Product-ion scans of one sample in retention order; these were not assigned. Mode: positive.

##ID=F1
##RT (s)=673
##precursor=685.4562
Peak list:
113.100 <7>
127.111 <7>
137.139 <8>
237.222 <18>
252.239 <8>
257.107 <7>
280.262 <7>
311.272 <11>
348.289 <7>
403.203 <7>
495.538 <7>
496.269 <9>
543.438 <9>
546.899 <6>
547.474 <64>
548.474 <25>
556.508 <8>
683.431 <100>

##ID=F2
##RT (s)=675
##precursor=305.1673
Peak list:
106.971 <43>
114.995 <62>
123.079 <49>
135.001 <38>
158.989 <52>
170.974 <80>
172.110 <44>
186.158 <38>
208.952 <49>
229.101 <50>
260.082 <49>
261.178 <39>
268.701 <46>
296.886 <45>
303.107 <95>
303.144 <100>
303.172 <46>
303.224 <56>

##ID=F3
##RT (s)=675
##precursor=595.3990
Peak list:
127.039 <82>
133.089 <55>
151.040 <64>
153.806 <55>
173.082 <57>
175.958 <60>
226.954 <68>
253.175 <60>
256.912 <65>
289.090 <62>
311.295 <100>
525.285 <89>
526.291 <95>
558.567 <63>
568.276 <57>
592.327 <56>
592.373 <61>
593.383 <64>

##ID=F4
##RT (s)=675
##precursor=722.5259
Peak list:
135.005 <10>
156.998 <8>
200.951 <8>
224.140 <10>
265.964 <9>
351.221 <8>
474.522 <10>
496.322 <8>
518.973 <8>
577.516 <17>
589.401 <8>
589.489 <10>
590.536 <9>
620.737 <9>
683.379 <10>
685.436 <100>
686.440 <12>
719.490 <10>

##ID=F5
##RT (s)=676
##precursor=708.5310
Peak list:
129.982 <15>
164.010 <20>
385.170 <17>
439.200 <35>
495.267 <100>
496.268 <50>
496.832 <16>
497.273 <18>
547.472 <60>
551.329 <51>
552.331 <51>
569.458 <25>
607.380 <26>
608.397 <28>
663.455 <84>
664.459 <57>
687.821 <17>
706.483 <31>

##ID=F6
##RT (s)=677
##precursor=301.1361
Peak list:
113.062 <68>
133.087 <81>
171.093 <100>
241.940 <72>
274.838 <74>
281.158 <68>
283.177 <77>
285.183 <63>
299.149 <82>
299.178 <67>
299.253 <72>
299.354 <68>

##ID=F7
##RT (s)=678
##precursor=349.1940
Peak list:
160.130 <100>
160.965 <36>
172.112 <33>
174.049 <40>
175.035 <46>
179.094 <40>
222.122 <36>
247.077 <39>
275.148 <38>
304.258 <31>
317.717 <33>
331.250 <31>
334.936 <36>
336.248 <34>
347.128 <37>
347.170 <33>
347.198 <31>
347.298 <47>

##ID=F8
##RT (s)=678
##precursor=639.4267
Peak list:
111.061 <43>
131.065 <47>
219.765 <49>
226.952 <53>
228.968 <44>
231.071 <46>
243.207 <50>
271.156 <50>
283.270 <49>
344.002 <50>
403.354 <46>
459.204 <50>
468.210 <45>
542.923 <45>
553.311 <48>
569.307 <100>
572.331 <43>
636.560 <43>

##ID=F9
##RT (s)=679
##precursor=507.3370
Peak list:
105.077 <50>
126.032 <55>
155.072 <55>
170.095 <47>
216.925 <45>
258.992 <46>
304.977 <62>
437.232 <100>
441.300 <70>
442.316 <49>
469.325 <89>
470.323 <50>
504.440 <54>
505.142 <49>
505.276 <45>
505.323 <52>
505.406 <49>
505.485 <46>

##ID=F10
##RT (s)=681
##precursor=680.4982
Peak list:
156.202 <8>
270.977 <12>
363.916 <8>
406.949 <9>
495.267 <48>
496.271 <7>
551.330 <47>
552.332 <19>
607.392 <54>
608.395 <17>
609.425 <7>
613.331 <8>
615.497 <14>
616.491 <9>
663.454 <100>
664.463 <38>
665.464 <13>
678.488 <33>

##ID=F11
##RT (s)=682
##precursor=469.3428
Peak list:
129.987 <16>
131.033 <13>
165.093 <13>
200.061 <11>
200.952 <19>
226.952 <18>
264.966 <12>
265.960 <37>
283.181 <12>
403.194 <11>
427.280 <13>
466.232 <11>
466.497 <20>
466.571 <14>
467.100 <100>
467.242 <18>
467.310 <14>
467.506 <12>

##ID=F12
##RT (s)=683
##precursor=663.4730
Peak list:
124.014 <11>
226.946 <15>
231.095 <20>
241.125 <14>
326.692 <11>
383.142 <18>
439.203 <88>
440.206 <37>
495.265 <100>
496.269 <55>
497.273 <20>
521.478 <13>
551.323 <23>
552.324 <12>
607.392 <59>
608.392 <15>
609.394 <20>
661.505 <54>

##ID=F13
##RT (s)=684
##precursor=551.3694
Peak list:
135.086 <62>
136.015 <52>
142.063 <80>
186.090 <53>
199.094 <100>
215.086 <49>
223.143 <55>
281.001 <48>
287.155 <61>
292.970 <57>
311.288 <49>
434.321 <52>
448.956 <53>
469.218 <49>
481.198 <51>
542.218 <64>
548.529 <51>
549.582 <51>

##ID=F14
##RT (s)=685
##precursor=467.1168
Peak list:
265.959 <100>
432.085 <44>
445.121 <55>
446.118 <67>
447.120 <41>
463.293 <48>
463.777 <35>
464.301 <67>
465.177 <40>

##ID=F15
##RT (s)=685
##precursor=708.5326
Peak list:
226.952 <2>
383.141 <3>
384.145 <2>
439.202 <20>
440.206 <8>
441.210 <2>
495.266 <100>
496.269 <25>
497.270 <8>
551.327 <53>
552.331 <16>
553.336 <2>
607.391 <15>
608.392 <7>
609.398 <2>
663.453 <69>
664.455 <27>
665.455 <4>

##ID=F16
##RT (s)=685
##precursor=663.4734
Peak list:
129.983 <7>
240.113 <7>
327.074 <7>
328.078 <9>
338.154 <8>
383.140 <26>
439.204 <83>
440.211 <18>
495.267 <100>
496.270 <33>
522.461 <7>
551.330 <22>
552.323 <8>
607.389 <33>
608.391 <14>
609.384 <8>
661.353 <8>
661.505 <29>

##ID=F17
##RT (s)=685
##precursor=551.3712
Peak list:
112.049 <76>
134.029 <53>
173.017 <56>
217.121 <56>
265.955 <61>
268.932 <65>
270.252 <57>
283.961 <53>
299.353 <52>
379.947 <57>
407.211 <56>
470.163 <54>
481.259 <82>
483.269 <62>
524.919 <65>
533.474 <68>
548.841 <56>
549.343 <100>

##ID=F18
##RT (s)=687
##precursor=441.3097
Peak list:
134.018 <61>
141.130 <54>
207.101 <50>
217.106 <62>
221.968 <60>
304.966 <56>
330.266 <60>
364.743 <54>
380.257 <54>
384.322 <51>
399.236 <52>
407.412 <51>
438.240 <100>
438.286 <59>
438.461 <55>
439.086 <55>
439.243 <82>
439.285 <78>

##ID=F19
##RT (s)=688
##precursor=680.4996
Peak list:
247.202 <3>
270.976 <5>
383.143 <3>
439.203 <31>
440.206 <12>
441.204 <5>
495.265 <96>
496.269 <37>
497.269 <9>
551.327 <34>
552.328 <16>
607.388 <11>
608.388 <9>
663.453 <100>
664.455 <55>
665.462 <16>
666.465 <3>
678.473 <4>

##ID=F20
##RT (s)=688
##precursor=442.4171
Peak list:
136.873 <73>
169.085 <65>
217.098 <63>
241.040 <59>
242.008 <69>
245.172 <65>
270.841 <84>
275.111 <70>
307.093 <61>
310.267 <59>
321.323 <62>
327.704 <59>
343.231 <61>
427.389 <80>
439.227 <100>
439.787 <62>
440.313 <61>
440.768 <63>

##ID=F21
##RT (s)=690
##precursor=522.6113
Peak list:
198.968 <86>
244.199 <70>
268.301 <71>
270.315 <75>
271.330 <70>
305.168 <77>
322.971 <71>
383.341 <100>
386.218 <68>
397.268 <71>
398.920 <71>
426.426 <73>
453.908 <84>
455.311 <80>
461.348 <91>
507.265 <71>
519.215 <79>
520.503 <84>

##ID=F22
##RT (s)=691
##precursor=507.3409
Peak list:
129.986 <74>
142.059 <43>
159.117 <45>
200.103 <51>
294.055 <51>
301.868 <43>
305.158 <43>
367.291 <44>
377.207 <46>
380.899 <45>
421.207 <45>
437.235 <100>
465.486 <53>
466.530 <43>
469.375 <44>
474.220 <53>
505.198 <47>
505.336 <55>

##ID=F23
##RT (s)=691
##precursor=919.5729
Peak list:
113.134 <3>
122.094 <3>
179.052 <3>
226.952 <5>
250.076 <3>
253.076 <3>
257.099 <100>
258.103 <15>
259.080 <12>
259.112 <7>
260.165 <14>
261.132 <16>
261.170 <4>
551.331 <4>
566.898 <3>
685.438 <5>
853.720 <4>
916.173 <3>

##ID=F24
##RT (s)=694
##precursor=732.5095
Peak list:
184.069 <8>
439.201 <9>
495.269 <26>
496.287 <6>
551.327 <20>
552.335 <12>
591.534 <5>
607.397 <7>
663.452 <29>
664.455 <23>
685.438 <7>
686.442 <15>
687.442 <100>
688.444 <45>
689.450 <12>
728.469 <9>
729.476 <12>
730.486 <6>

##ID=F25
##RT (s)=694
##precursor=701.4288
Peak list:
87.045 <15>
129.988 <13>
158.964 <24>
226.952 <52>
227.199 <15>
265.956 <19>
318.239 <16>
336.731 <20>
363.932 <14>
409.029 <20>
430.917 <100>
538.039 <15>
566.902 <16>
567.883 <14>
658.409 <16>
685.430 <32>
698.636 <15>
699.397 <17>

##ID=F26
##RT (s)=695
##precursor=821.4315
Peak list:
136.081 <7>
160.134 <12>
162.131 <13>
164.110 <7>
164.145 <10>
226.952 <8>
255.921 <7>
275.003 <7>
331.204 <6>
362.922 <7>
561.490 <8>
682.863 <7>
685.436 <100>
686.438 <35>
687.263 <7>
687.429 <19>
746.889 <7>
818.519 <12>

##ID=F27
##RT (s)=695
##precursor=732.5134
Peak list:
405.263 <7>
439.205 <13>
495.262 <23>
496.275 <9>
498.910 <7>
551.328 <10>
552.339 <10>
607.395 <8>
663.453 <37>
664.455 <15>
686.438 <10>
687.440 <100>
688.444 <44>
689.444 <14>
728.464 <8>
729.419 <7>
729.468 <7>
732.505 <6>

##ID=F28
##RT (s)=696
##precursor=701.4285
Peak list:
112.059 <31>
158.963 <75>
169.126 <28>
178.063 <32>
226.952 <72>
229.143 <40>
297.085 <30>
325.220 <29>
362.928 <41>
425.325 <29>
430.910 <100>
467.811 <30>
566.902 <31>
685.423 <42>
697.442 <31>
698.430 <31>
698.981 <29>
699.394 <50>

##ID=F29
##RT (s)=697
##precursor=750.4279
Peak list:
495.267 <5>
496.274 <4>
551.326 <2>
577.526 <3>
653.320 <3>
663.454 <11>
664.451 <4>
683.452 <2>
685.436 <36>
686.438 <11>
687.442 <3>
693.354 <5>
695.341 <3>
709.380 <100>
710.384 <48>
711.380 <52>
712.384 <23>
713.383 <4>

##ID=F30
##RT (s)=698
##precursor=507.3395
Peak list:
129.988 <58>
140.083 <60>
203.095 <58>
215.095 <56>
227.094 <70>
254.291 <57>
265.956 <56>
267.184 <82>
301.160 <66>
381.308 <58>
391.212 <64>
391.688 <62>
437.229 <100>
439.252 <60>
459.291 <65>
460.276 <61>
469.343 <99>
504.319 <57>

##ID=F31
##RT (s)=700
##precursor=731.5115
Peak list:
301.158 <1>
459.889 <1>
495.268 <8>
496.274 <2>
551.327 <4>
551.672 <1>
552.334 <2>
663.452 <9>
664.456 <3>
685.433 <10>
686.286 <1>
686.440 <100>
687.443 <61>
688.446 <19>
689.450 <4>
727.458 <6>
728.466 <8>
729.466 <1>

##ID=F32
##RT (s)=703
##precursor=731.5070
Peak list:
439.211 <2>
495.268 <7>
496.264 <2>
551.329 <5>
552.331 <2>
607.378 <2>
608.394 <2>
663.460 <7>
664.455 <4>
685.432 <13>
686.441 <100>
687.442 <78>
688.443 <12>
689.443 <4>
727.458 <6>
728.465 <6>
729.465 <3>
731.507 <3>

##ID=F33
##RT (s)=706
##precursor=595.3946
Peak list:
129.991 <55>
139.080 <52>
158.965 <75>
197.971 <41>
209.043 <48>
226.952 <42>
305.156 <51>
311.294 <54>
331.177 <46>
494.270 <45>
509.262 <45>
513.213 <47>
525.287 <100>
526.286 <82>
551.327 <43>
591.917 <52>
593.369 <70>
593.507 <43>

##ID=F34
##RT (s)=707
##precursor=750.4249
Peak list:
495.266 <1>
653.322 <2>
654.328 <2>
685.434 <6>
686.439 <3>
693.351 <5>
694.357 <2>
695.347 <3>
709.381 <100>
710.384 <42>
711.379 <47>
712.383 <16>
713.387 <3>

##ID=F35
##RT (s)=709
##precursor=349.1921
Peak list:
119.084 <26>
129.986 <29>
216.921 <34>
218.172 <43>
279.202 <25>
306.137 <25>
312.861 <31>
347.125 <29>
347.176 <100>

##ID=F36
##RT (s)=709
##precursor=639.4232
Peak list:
137.011 <65>
158.965 <92>
161.934 <67>
197.974 <76>
199.090 <81>
217.038 <71>
247.927 <70>
271.150 <64>
294.930 <75>
311.290 <64>
312.337 <71>
327.144 <65>
357.234 <75>
482.268 <67>
553.322 <81>
569.333 <71>
637.183 <94>
637.391 <100>

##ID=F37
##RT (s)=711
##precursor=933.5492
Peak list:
163.882 <9>
171.063 <9>
195.150 <9>
216.926 <14>
226.952 <13>
271.080 <100>
271.148 <9>
271.194 <11>
272.084 <26>
272.198 <11>
273.094 <25>
273.129 <9>
273.170 <26>
275.106 <19>
362.926 <13>
685.432 <20>
732.465 <10>
929.768 <11>

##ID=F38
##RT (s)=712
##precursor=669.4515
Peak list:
195.092 <17>
210.099 <21>
231.091 <22>
233.182 <16>
240.118 <29>
242.128 <21>
340.176 <22>
441.207 <16>
442.204 <18>
484.247 <16>
497.278 <24>
517.358 <18>
546.975 <16>
553.330 <20>
665.451 <22>
666.422 <32>
667.400 <100>
667.556 <26>

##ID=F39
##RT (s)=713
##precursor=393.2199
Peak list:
120.993 <39>
149.023 <52>
158.965 <100>
164.925 <43>
165.081 <46>
183.176 <41>
187.952 <50>
190.970 <50>
226.960 <41>
255.980 <50>
291.692 <45>
297.718 <38>
333.203 <44>
385.976 <41>
390.280 <43>
391.154 <38>
391.199 <90>

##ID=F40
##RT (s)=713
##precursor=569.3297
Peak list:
158.964 <45>
179.959 <18>
184.014 <21>
226.952 <100>
265.966 <18>
270.175 <16>
294.944 <21>
362.924 <54>
363.937 <17>
399.282 <20>
423.032 <20>
441.339 <21>
481.960 <17>
504.988 <17>
505.327 <18>
567.276 <26>
567.378 <17>
567.449 <18>

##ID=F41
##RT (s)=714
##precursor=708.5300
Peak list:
251.053 <2>
307.117 <2>
383.139 <5>
439.202 <26>
440.208 <10>
495.267 <89>
496.268 <33>
497.272 <5>
551.329 <51>
552.331 <20>
553.333 <4>
607.391 <19>
608.395 <7>
609.404 <2>
663.455 <100>
664.457 <46>
665.462 <11>
666.466 <2>

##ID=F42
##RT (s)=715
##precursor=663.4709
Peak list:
240.118 <3>
327.078 <4>
363.173 <5>
364.171 <2>
383.141 <15>
385.151 <2>
439.204 <67>
440.205 <21>
441.211 <3>
495.267 <100>
496.269 <26>
497.270 <3>
551.329 <19>
552.335 <7>
553.338 <3>
607.392 <29>
608.395 <17>
609.393 <3>

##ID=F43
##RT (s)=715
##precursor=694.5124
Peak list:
227.956 <9>
362.200 <9>
362.923 <9>
383.134 <10>
430.909 <9>
439.200 <37>
440.202 <15>
495.264 <100>
496.270 <51>
515.885 <9>
525.360 <9>
537.243 <10>
551.326 <43>
552.335 <13>
607.392 <9>
608.398 <9>
663.454 <100>
664.454 <40>

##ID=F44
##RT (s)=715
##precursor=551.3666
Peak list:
195.123 <57>
226.951 <41>
282.984 <57>
285.295 <63>
298.340 <46>
315.146 <43>
397.222 <48>
425.208 <40>
441.306 <45>
453.166 <47>
466.239 <47>
469.760 <40>
481.265 <45>
482.257 <100>
513.538 <44>
525.365 <43>
549.338 <45>
549.480 <51>

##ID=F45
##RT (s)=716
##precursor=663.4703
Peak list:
251.049 <3>
307.110 <3>
363.171 <4>
383.141 <17>
384.142 <6>
439.203 <46>
440.206 <25>
441.209 <3>
495.266 <100>
496.269 <35>
497.272 <9>
551.326 <18>
552.330 <11>
553.327 <6>
607.390 <30>
608.397 <13>
609.398 <6>
661.503 <3>

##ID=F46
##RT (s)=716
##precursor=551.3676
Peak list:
103.117 <46>
171.058 <59>
184.109 <46>
216.071 <55>
216.918 <48>
242.917 <46>
270.316 <54>
288.200 <55>
298.343 <97>
319.299 <76>
355.281 <48>
393.215 <48>
413.919 <46>
481.270 <100>
482.262 <49>
483.299 <53>
506.568 <52>
548.302 <48>

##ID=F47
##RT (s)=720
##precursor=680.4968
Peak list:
363.174 <3>
383.139 <8>
439.203 <30>
440.205 <10>
495.265 <97>
496.270 <21>
497.270 <6>
551.328 <39>
552.327 <11>
553.336 <3>
607.389 <12>
608.396 <4>
609.394 <2>
663.453 <100>
664.458 <44>
665.458 <12>
665.555 <2>
666.462 <2>

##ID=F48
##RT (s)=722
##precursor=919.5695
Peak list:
128.970 <3>
216.924 <3>
253.177 <5>
256.205 <4>
257.100 <100>
257.136 <8>
258.103 <18>
259.078 <10>
259.117 <7>
260.123 <5>
260.168 <11>
261.132 <21>
261.171 <4>
262.141 <6>
270.978 <4>
685.440 <8>
686.437 <3>
687.424 <3>

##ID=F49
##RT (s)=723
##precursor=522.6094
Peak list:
166.090 <59>
173.078 <47>
207.982 <80>
213.072 <65>
226.955 <72>
270.316 <58>
370.051 <50>
406.263 <60>
407.154 <60>
428.942 <62>
464.282 <50>
497.314 <51>
503.301 <49>
506.514 <50>
507.074 <49>
520.314 <51>
520.547 <100>
520.646 <55>

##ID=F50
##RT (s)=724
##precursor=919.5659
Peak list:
50.928 <3>
155.961 <3>
226.948 <7>
234.921 <3>
255.155 <4>
255.245 <4>
257.064 <3>
257.100 <100>
257.134 <8>
258.105 <14>
258.142 <7>
259.091 <7>
259.154 <4>
260.162 <9>
261.131 <21>
276.948 <3>
685.431 <5>
789.986 <3>

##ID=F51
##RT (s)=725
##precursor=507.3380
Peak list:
87.996 <46>
129.988 <47>
172.071 <47>
179.111 <56>
188.096 <59>
216.094 <46>
243.123 <58>
305.023 <54>
329.173 <45>
381.199 <48>
421.196 <48>
437.233 <100>
438.243 <100>
441.293 <59>
442.301 <54>
473.251 <44>
505.254 <54>
505.344 <47>

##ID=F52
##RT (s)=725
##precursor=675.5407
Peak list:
135.000 <6>
158.961 <4>
220.005 <4>
247.214 <4>
262.106 <4>
383.141 <8>
401.933 <7>
406.983 <4>
439.200 <34>
458.801 <4>
495.267 <100>
496.275 <5>
551.327 <33>
603.906 <4>
607.389 <17>
663.454 <100>
671.383 <5>
673.408 <5>

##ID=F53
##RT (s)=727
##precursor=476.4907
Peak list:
129.995 <33>
135.005 <20>
151.033 <24>
165.012 <21>
221.107 <26>
222.874 <24>
270.976 <100>
375.320 <24>
402.761 <22>
407.093 <27>
407.121 <21>
432.405 <20>
432.997 <21>
459.285 <41>
463.206 <27>
473.194 <20>
473.334 <64>
474.348 <32>

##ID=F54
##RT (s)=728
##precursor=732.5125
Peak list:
226.953 <5>
383.140 <5>
439.201 <10>
495.267 <34>
496.266 <13>
551.326 <17>
552.331 <7>
607.385 <5>
663.454 <42>
664.455 <22>
665.451 <8>
686.438 <15>
687.443 <100>
688.445 <31>
689.448 <9>
728.463 <6>
729.454 <7>
730.474 <5>

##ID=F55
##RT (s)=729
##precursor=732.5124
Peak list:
430.911 <5>
439.207 <7>
440.211 <5>
473.359 <4>
495.264 <28>
496.264 <9>
551.325 <13>
552.339 <3>
554.883 <4>
663.453 <31>
664.454 <9>
665.455 <4>
686.437 <14>
687.440 <100>
688.443 <31>
689.445 <11>
728.463 <9>
729.466 <5>

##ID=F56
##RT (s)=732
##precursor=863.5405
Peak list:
199.067 <9>
200.123 <12>
200.147 <8>
201.072 <100>
201.108 <16>
202.048 <9>
202.073 <25>
203.093 <11>
226.948 <16>
473.066 <11>
685.443 <29>
686.429 <33>
704.462 <8>
794.492 <8>
815.203 <9>
859.547 <19>
860.535 <20>
860.673 <12>

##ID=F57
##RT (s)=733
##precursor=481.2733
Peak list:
201.110 <43>
225.030 <38>
226.945 <53>
252.098 <47>
312.228 <51>
339.209 <52>
348.135 <38>
358.145 <45>
383.004 <43>
415.264 <45>
441.300 <39>
461.282 <71>
478.251 <47>
478.493 <100>
479.152 <45>
479.192 <35>
479.254 <43>
479.483 <46>

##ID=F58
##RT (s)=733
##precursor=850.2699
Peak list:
185.107 <52>
187.056 <46>
187.092 <38>
189.141 <42>
281.052 <31>
285.010 <29>
299.065 <39>
341.017 <53>
355.066 <67>
356.073 <43>
357.070 <36>
359.030 <27>
371.098 <100>
372.100 <29>
445.126 <37>
446.119 <39>
577.122 <33>
685.452 <37>

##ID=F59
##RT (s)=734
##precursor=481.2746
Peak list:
100.918 <45>
132.123 <44>
166.092 <36>
216.923 <32>
236.984 <33>
271.282 <36>
297.255 <54>
303.119 <34>
411.106 <45>
413.267 <35>
430.934 <36>
441.290 <100>
468.355 <32>
478.237 <36>
478.485 <50>
479.351 <36>
479.404 <65>
479.447 <37>

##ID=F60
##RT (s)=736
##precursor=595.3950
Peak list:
155.080 <56>
171.065 <36>
215.773 <48>
226.944 <38>
257.915 <54>
265.963 <37>
295.189 <37>
311.292 <100>
319.857 <44>
327.204 <39>
329.996 <39>
331.163 <42>
332.981 <52>
362.922 <42>
435.938 <43>
525.275 <39>
547.269 <39>
593.376 <66>

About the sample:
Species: Pseudomonas
MS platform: maXis
Preparation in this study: Bacterial cultures extracted with ethyl acetate or methanol; LC-MS on a maXis qTOF.
Extract: methanol
Dataset: Pseudomonas Isolates HumanLung CF
Repository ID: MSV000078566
